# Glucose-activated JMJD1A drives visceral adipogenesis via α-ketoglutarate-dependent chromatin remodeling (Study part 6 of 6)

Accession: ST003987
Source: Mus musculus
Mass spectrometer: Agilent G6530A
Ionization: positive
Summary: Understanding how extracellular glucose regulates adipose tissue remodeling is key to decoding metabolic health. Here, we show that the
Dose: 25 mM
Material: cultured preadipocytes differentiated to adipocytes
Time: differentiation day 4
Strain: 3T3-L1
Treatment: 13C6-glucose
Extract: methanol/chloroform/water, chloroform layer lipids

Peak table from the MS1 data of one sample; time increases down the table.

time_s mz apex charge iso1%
161 365.361 3.6e2 - -
161 207.157 3.4e2 - -
161 147.069 2.7e2 - -
162 269.211 4.3e2 - -
162 155.108 3.1e2 - -
162 436.339 4.8e2 - -
162 163.075 4.5e2 - -
163 607.263 9.4e2 - -
163 219.175 3.8e2 - -
164 222.112 3.1e2 - -
165 608.268 3.4e2 - -
166 119.091 5.6e2 - -
166 117.093 2.9e2 - -
168 135.102 7.1e2 - -
168 184.072 3.5e2 - -
168 107.071 3.2e2 - -
168 199.170 2.9e2 - -
168 111.087 2.7e2 - -
169 205.145 3.5e2 - -
172 312.325 4.1e2 - -
172 372.257 3.8e2 - -
174 133.087 4.1e2 - -
174 252.188 7.9e2 - -
174 119.089 6.9e2 - -
174 448.288 2.9e2 - -
175 239.144 3.1e2 - -
176 122.096 2.9e2 - -
176 237.183 5.3e2 - -
176 134.080 3.9e2 - -
177 366.372 4.4e2 - -
178 223.098 4.0e2 - -
178 177.054 1.1e3 - -
178 296.242 4.1e2 - -
179 207.161 4.2e2 - -
179 392.286 3.6e2 - -
180 255.232 2.8e2 - -
180 125.069 2.7e2 - -
180 209.062 6.1e2 - -
180 249.207 5.7e2 - -
182 401.291 3.1e2 - -
